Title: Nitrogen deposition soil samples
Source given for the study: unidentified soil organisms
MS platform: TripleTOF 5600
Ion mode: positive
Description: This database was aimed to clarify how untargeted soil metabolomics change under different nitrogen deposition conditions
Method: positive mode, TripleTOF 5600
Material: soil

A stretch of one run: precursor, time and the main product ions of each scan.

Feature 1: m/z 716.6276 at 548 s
(105.0684 30)  (122.1000 42)  (269.2289 51)  (355.2901 24)  (382.2995 65)  (382.3210 29)  (384.3219 122)  (384.3382 33)  (384.3536 25)  (398.3322 25)  (399.3434 137)  (401.3471 59)  (401.3658 50)  (439.3527 26)  (639.5740 32)  (662.5521 32)  (663.4960 21)  (663.5777 1000)  (681.5021 44)  (681.5809 136)  (681.6058 60)  (681.6385 44)  (698.5535 39)  (699.0563 33)  (699.5964 637)

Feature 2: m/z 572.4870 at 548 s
(67.0532 21)  (133.0813 30)  (191.1810 36)  (252.2726 41)  (255.2028 34)  (264.2658 136)  (265.2521 42)  (278.2146 72)  (282.2729 119)  (296.2179 59)  (299.1465 30)  (300.2949 56)  (318.2987 53)  (425.3123 35)  (425.3403 35)  (518.4526 63)  (536.4572 223)  (536.4818 153)  (537.4246 50)  (537.4410 60)  (554.4750 1000)  (555.3964 30)  (572.4844 535)

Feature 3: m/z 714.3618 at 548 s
(107.0507 29)  (107.0843 29)  (121.1048 123)  (130.0800 127)  (133.0634 64)  (145.0631 101)  (147.0792 34)  (159.0754 106)  (159.1173 141)  (161.0626 35)  (163.0806 338)  (173.0929 73)  (187.1463 76)  (195.0556 78)  (251.1018 89)  (283.1346 47)  (325.1500 151)  (339.2858 77)  (355.3124 395)  (355.3344 105)  (373.3452 378)  (441.4013 59)  (660.5876 215)  (661.4138 144)  (661.4647 287)  (661.4948 108)  (661.5264 144)  (678.5427 109)  (678.5950 218)  (679.4886 655)  (696.4846 147)  (696.5640 516)  (696.6039 147)  (714.3513 1000)  (714.3646 296)

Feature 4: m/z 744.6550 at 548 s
(89.0598 56)  (105.0688 61)  (205.1245 43)  (285.2133 76)  (308.2413 53)  (382.2870 117)  (384.3222 235)  (386.3518 59)  (399.3326 538)  (401.3484 30)  (401.3662 180)  (403.3705 150)  (455.3547 64)  (582.5139 72)  (663.5668 270)  (663.5948 328)  (667.5779 155)  (667.6201 1000)  (681.5820 234)  (699.5916 571)  (699.6245 157)  (726.5312 40)  (726.5627 121)  (727.4814 161)  (727.5404 121)

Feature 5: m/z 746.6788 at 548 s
(219.1434 36)  (355.2892 77)  (367.2908 47)  (384.3242 499)  (384.3451 64)  (387.3241 64)  (401.3496 576)  (402.3669 33)  (548.4613 57)  (665.5763 1000)  (665.6036 866)  (665.6495 189)  (666.6074 106)  (683.5936 138)  (683.6285 127)  (683.6469 21)  (693.6006 64)  (701.5831 118)  (701.6183 493)  (710.6198 152)  (711.5068 130)  (728.5446 88)  (729.5076 22)

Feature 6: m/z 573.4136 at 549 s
(109.0968 21)  (133.0822 46)  (265.2646 196)  (282.2768 151)  (283.2775 118)  (295.2498 26)  (297.2284 52)  (319.3032 54)  (426.3371 83)  (519.4473 46)  (537.4628 46)  (537.4913 278)  (555.3882 94)  (555.4777 1000)  (573.4182 371)

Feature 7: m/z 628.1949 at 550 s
(73.0475 97)  (147.0675 62)  (149.0434 32)  (161.1300 21)  (207.0322 186)  (223.0648 212)  (248.9929 26)  (265.0163 33)  (266.9971 331)  (281.0527 298)  (297.0757 35)  (341.0183 221)  (355.0689 1000)  (371.1019 611)  (425.3724 34)  (429.0912 110)  (445.1170 154)  (593.4908 98)  (628.1901 41)

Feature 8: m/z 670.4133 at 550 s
(95.0828 42)  (121.0957 35)  (125.1010 28)  (133.1038 37)  (160.0910 119)  (161.0434 90)  (191.0905 30)  (193.0653 79)  (198.0931 33)  (232.1156 68)  (234.1260 76)  (234.1386 33)  (246.1282 50)  (246.1415 36)  (258.1304 214)  (260.1475 106)  (286.1582 54)  (288.1796 371)  (289.2410 46)  (290.1584 1000)  (298.1600 40)  (300.1798 65)  (312.1846 76)  (326.1976 55)  (354.2225 67)  (361.2423 41)  (406.2595 65)  (558.3578 59)  (558.3896 59)  (576.3688 89)  (576.4014 64)  (599.4966 35)  (608.4141 57)  (620.3743 592)  (652.4000 707)  (653.4008 46)

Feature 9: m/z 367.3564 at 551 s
(79.0549 219)  (81.0683 1000)  (83.0860 225)  (106.0729 508)

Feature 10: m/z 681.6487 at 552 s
(100.1128 50)  (364.3554 86)  (381.3831 400)  (645.6246 1000)  (663.6349 241)  (681.6453 384)

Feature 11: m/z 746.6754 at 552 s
(355.2985 25)  (384.3265 292)  (401.3524 256)  (665.5976 1000)  (683.6047 173)  (701.6157 460)  (723.6016 454)

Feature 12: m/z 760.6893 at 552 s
(355.3045 28)  (384.3232 288)  (401.3528 344)  (665.5949 1000)  (666.5818 37)  (683.6031 243)  (701.6173 535)  (702.6245 23)  (760.6882 117)

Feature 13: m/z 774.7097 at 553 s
(74.0981 254)  (355.2940 19)  (384.3259 134)  (401.3532 97)  (411.3587 15)  (427.3472 15)  (427.3720 11)  (439.3062 11)  (442.2405 15)  (665.5975 521)  (665.6456 38)  (683.6039 300)  (685.5616 19)  (701.6136 506)  (701.6687 53)  (711.5448 15)  (721.5281 29)  (721.5736 49)  (756.5714 25)  (757.5546 25)  (757.6110 30)  (774.7009 1000)

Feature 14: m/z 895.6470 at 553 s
(116.9689 95)  (195.0366 1000)  (384.3307 40)  (401.3529 133)  (665.5937 511)  (683.5995 187)  (683.6412 27)  (701.5689 25)  (701.6112 547)  (701.6712 41)  (824.6121 29)  (877.6772 43)  (895.6508 980)

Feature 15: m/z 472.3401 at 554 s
(81.0711 25)  (95.0864 42)  (105.0706 29)  (107.0869 20)  (119.0849 29)  (121.1019 32)  (131.0851 40)  (133.1006 32)  (135.1178 34)  (145.1022 40)  (159.1169 26)  (171.1162 27)  (173.1322 240)  (175.1473 64)  (177.1665 42)  (185.1323 35)  (187.1478 125)  (189.1646 50)  (191.1798 27)  (199.1459 35)  (201.1638 34)  (219.1364 124)  (239.1813 51)  (241.1963 34)  (267.2101 31)  (307.2416 62)  (363.3057 1000)  (391.2995 28)  (409.3066 185)  (419.4182 29)  (472.3388 280)

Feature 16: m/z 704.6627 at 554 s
(105.0702 44)  (117.0697 39)  (131.0859 48)  (145.1014 41)  (201.1659 21)  (337.2888 23)  (349.2885 21)  (355.3008 148)  (356.3028 28)  (357.3122 25)  (367.3025 59)  (384.3271 474)  (385.3305 171)  (386.3329 197)  (387.3352 86)  (401.3550 153)  (402.3557 162)  (403.3604 132)  (404.3586 88)  (665.5875 189)  (666.5792 72)  (666.6120 51)  (667.6226 28)  (668.6069 1000)  (686.6130 200)

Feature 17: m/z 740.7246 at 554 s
(100.1133 30)  (364.3571 60)  (381.3822 189)  (384.3424 28)  (385.3376 29)  (386.3311 39)  (387.3407 31)  (645.6275 1000)  (646.6375 28)  (663.6103 64)  (663.6407 257)  (668.6102 20)  (681.6464 712)  (681.6949 42)  (704.6360 458)  (705.4998 33)

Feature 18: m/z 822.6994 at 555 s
(105.0692 56)  (117.0718 42)  (122.0955 122)  (131.0877 68)  (187.1496 45)  (201.1631 51)  (215.1764 27)  (300.2306 42)  (314.2379 23)  (337.2889 20)  (353.2738 41)  (353.3027 29)  (355.2991 193)  (366.3195 25)  (367.3046 92)  (384.3258 1000)  (401.3503 461)  (665.5845 310)  (665.6245 71)  (683.6016 23)  (701.6278 75)  (769.5372 24)

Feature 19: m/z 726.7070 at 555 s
(364.3528 69)  (381.3813 231)  (645.6240 1000)  (663.6139 84)  (663.6413 229)  (681.6446 746)

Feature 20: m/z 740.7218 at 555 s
(100.1126 28)  (364.3574 99)  (381.3818 332)  (643.5922 36)  (645.6262 1000)  (663.6384 383)  (663.6961 35)  (681.6459 777)  (682.6641 28)  (723.4802 23)  (726.6193 57)

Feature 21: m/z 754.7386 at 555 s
(364.3446 30)  (364.3615 76)  (381.3820 455)  (381.4256 62)  (645.6204 1000)  (645.6546 283)  (663.6238 285)  (663.6530 92)  (681.6491 683)  (736.5889 65)  (740.6099 43)

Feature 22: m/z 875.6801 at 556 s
(116.9666 31)  (195.0381 194)  (381.3765 98)  (411.3608 29)  (645.5920 55)  (645.6237 1000)  (645.6758 36)  (663.6443 359)  (677.5845 37)  (681.6393 947)  (681.6909 112)  (682.6345 75)

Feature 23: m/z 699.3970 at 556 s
(105.0729 21)  (107.0852 34)  (117.0715 67)  (119.0840 50)  (120.0805 27)  (131.0848 66)  (382.3094 356)  (384.3267 462)  (394.3437 66)  (399.3461 173)  (400.3161 132)  (401.3514 406)  (423.3498 34)  (553.3939 58)  (599.4320 20)  (645.5613 32)  (663.5752 1000)  (681.5479 205)  (681.5870 452)  (681.6136 281)

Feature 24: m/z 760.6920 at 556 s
(355.3011 41)  (384.3262 323)  (401.3534 296)  (665.5960 1000)  (683.6022 196)  (701.6134 507)  (760.6872 84)

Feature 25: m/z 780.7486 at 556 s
(100.1138 43)  (185.1342 26)  (199.1475 20)  (355.2949 27)  (364.3614 41)  (381.3784 278)  (384.3301 289)  (401.3631 95)  (411.3537 29)  (645.6280 897)  (663.6171 55)  (663.6396 362)  (663.7107 49)  (665.5953 203)  (681.6063 99)  (681.6432 1000)  (682.6308 25)  (682.6788 25)  (723.5901 102)  (723.6434 102)  (732.5464 39)  (762.4633 53)

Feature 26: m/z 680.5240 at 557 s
(86.0983 23)  (100.1120 28)  (217.1505 33)  (284.2857 25)  (285.2979 29)  (310.3112 79)  (364.3580 59)  (381.3824 227)  (397.3826 34)  (419.3595 34)  (447.3617 53)  (564.4431 28)  (598.4345 36)  (607.4172 27)  (627.4727 35)  (627.6219 32)  (635.4930 28)  (644.6028 26)  (644.6334 37)  (645.4461 36)  (645.4879 45)  (645.6207 1000)  (662.5270 27)  (662.5794 22)  (662.6005 21)  (663.4752 39)  (663.5009 120)  (663.6332 224)

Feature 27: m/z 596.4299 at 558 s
(97.1015 22)  (135.1176 21)  (276.2771 24)  (277.2822 21)  (284.2943 1000)  (285.2965 392)  (286.3012 387)  (287.3033 125)  (293.2823 32)  (294.2864 23)  (295.2943 25)  (310.3112 146)  (311.3136 187)  (312.3168 184)  (313.3230 81)

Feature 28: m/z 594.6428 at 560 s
(69.0728 25)  (81.0720 23)  (83.0875 38)  (95.0871 29)  (97.1024 37)  (109.1024 23)  (111.1180 24)  (114.0932 22)  (135.1180 31)  (149.1335 28)  (275.2742 72)  (276.2782 104)  (284.2948 1000)  (285.2982 1000)  (293.2846 107)  (294.2885 181)  (310.3115 362)  (311.3143 530)

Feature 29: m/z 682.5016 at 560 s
(100.1125 45)  (310.3131 40)  (364.3537 41)  (365.3607 58)  (373.1942 23)  (381.3815 118)  (382.3866 270)  (628.6220 24)  (646.6285 1000)  (664.6359 261)

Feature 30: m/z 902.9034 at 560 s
(284.2939 310)  (293.2813 71)  (310.3101 1000)  (593.5897 312)  (619.5787 20)  (619.6180 190)  (619.6725 20)

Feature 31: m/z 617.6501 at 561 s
(69.0723 23)  (71.0903 23)  (102.0934 45)  (284.2924 556)  (284.3238 35)  (285.2702 23)  (285.2994 1000)  (286.2976 421)  (286.3220 46)  (307.2622 149)  (308.2911 143)  (311.3074 36)  (332.2892 205)  (333.2921 248)  (334.3001 200)  (599.4404 67)  (599.4940 50)

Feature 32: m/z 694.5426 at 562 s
(72.0817 44)  (86.0984 128)  (97.1027 41)  (110.1023 41)  (185.1642 46)  (213.1586 80)  (227.1777 79)  (231.1715 375)  (284.3096 53)  (310.3109 83)  (311.3151 74)  (332.2826 47)  (332.3043 57)  (333.2900 38)  (344.2542 130)  (367.3188 40)  (367.3526 70)  (367.3675 50)  (384.3522 41)  (411.3671 42)  (413.2801 42)  (419.3618 288)  (447.3615 468)  (464.3810 107)  (465.3535 90)  (465.3728 34)  (518.4272 36)  (546.4280 37)  (564.4280 149)  (564.4460 99)  (578.4624 138)  (649.5181 60)  (659.5197 40)  (676.6653 54)  (677.5182 1000)  (677.5652 183)

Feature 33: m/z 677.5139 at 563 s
(69.0717 22)  (72.0837 46)  (86.0964 400)  (109.0993 28)  (161.1319 68)  (185.1644 110)  (213.1590 39)  (231.1696 1000)  (310.3129 237)  (344.2464 150)  (419.3633 110)  (447.3614 856)  (465.3472 174)  (518.4138 430)  (564.4632 192)  (649.5248 69)  (660.4233 208)  (660.4814 208)  (677.5181 281)

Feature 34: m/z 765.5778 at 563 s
(83.0872 26)  (137.1342 42)  (159.1167 27)  (186.1364 30)  (187.1498 25)  (294.2746 37)  (310.3111 192)  (384.3253 476)  (393.3108 144)  (401.3289 29)  (401.3498 515)  (419.4110 45)  (421.3049 45)  (421.3528 74)  (426.3281 60)  (437.3272 121)  (438.3483 30)  (439.3010 30)  (452.3708 46)  (455.3727 124)  (456.3213 31)  (456.3333 70)  (456.3515 264)  (456.3798 140)  (465.2573 63)  (555.3708 68)  (565.3931 52)  (665.5715 373)  (665.6028 1000)  (683.5997 285)  (702.5521 58)  (712.5138 77)  (747.5024 466)  (747.5505 60)  (748.4911 40)  (765.5771 632)

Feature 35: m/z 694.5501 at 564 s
(72.0839 26)  (81.0711 21)  (86.0986 71)  (165.1234 59)  (231.1724 489)  (275.2819 102)  (293.2787 53)  (310.3068 446)  (311.3049 163)  (367.3524 133)  (411.3554 125)  (420.3520 32)  (447.3535 439)  (465.3597 100)  (564.4437 146)  (578.4553 37)  (659.4729 40)  (677.5129 1000)  (677.5571 240)  (694.5449 122)

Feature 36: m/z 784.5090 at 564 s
(81.0711 50)  (83.0887 50)  (97.1056 27)  (107.0483 43)  (107.0856 57)  (109.1055 43)  (114.0971 59)  (123.1208 61)  (133.0632 32)  (139.1482 32)  (147.0844 50)  (163.0758 70)  (163.1477 26)  (177.0954 73)  (177.1653 110)  (254.2477 88)  (275.2749 114)  (293.2880 212)  (310.3097 1000)  (321.1448 49)  (325.1412 50)  (419.3506 85)  (421.3328 113)  (439.1933 87)  (457.1980 59)  (475.2811 90)  (475.3144 135)  (475.3642 90)  (724.5861 37)  (731.4918 112)  (731.5412 298)  (766.4819 76)  (767.5870 114)  (784.5200 978)

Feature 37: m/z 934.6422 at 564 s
(219.1716 20)  (259.1743 12)  (415.1700 205)  (471.2391 212)  (527.2939 384)  (563.2289 87)  (581.2367 205)  (583.3372 14)  (583.3637 64)  (619.2889 209)  (637.2988 174)  (637.3432 24)  (639.4105 57)  (639.4368 14)  (675.3373 59)  (675.3609 135)  (693.3157 20)  (693.3497 213)  (693.3757 87)  (693.4138 15)  (731.3851 38)  (731.4171 214)  (749.4245 426)  (749.4916 32)  (787.4548 16)  (787.4871 82)  (805.4589 40)  (805.4930 131)  (843.5077 28)  (843.5410 39)  (843.5928 11)  (861.5500 83)  (899.5910 43)  (899.6382 23)  (917.6370 17)  (934.6306 1000)

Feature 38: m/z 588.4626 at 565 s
(71.0872 37)  (89.0579 42)  (109.0995 23)  (133.0846 77)  (149.0240 1000)  (205.0843 840)  (251.1868 175)  (251.1971 70)  (279.1617 408)  (279.1800 74)  (310.3181 196)  (493.3894 222)  (552.5138 157)  (553.4305 52)  (571.3754 213)  (571.4125 213)

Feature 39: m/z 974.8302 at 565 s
(86.0981 28)  (227.1754 46)  (245.1843 162)  (310.2900 27)  (310.3168 220)  (358.2700 93)  (421.3457 35)  (439.3565 82)  (534.4029 31)  (534.4290 31)  (534.4421 39)  (552.4261 128)  (552.4500 28)  (629.4698 26)  (665.5239 1000)

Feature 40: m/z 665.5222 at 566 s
(86.0975 380)  (95.0876 40)  (100.1133 71)  (105.0687 55)  (117.0692 107)  (131.0874 47)  (143.0910 61)  (199.1793 96)  (227.1697 61)  (245.1852 703)  (263.2444 44)  (293.2807 93)  (353.2860 102)  (355.2980 147)  (356.3603 90)  (358.2827 122)  (364.3522 97)  (381.3882 211)  (383.3961 226)  (384.3278 904)  (393.3454 376)  (399.2973 81)  (401.3522 284)  (401.3801 41)  (409.2709 41)  (421.3418 506)  (438.3578 92)  (438.3707 71)  (439.3617 85)  (506.4203 61)  (552.4255 318)  (552.4623 48)  (637.5237 69)  (647.6376 1000)  (647.6699 113)  (665.5130 804)
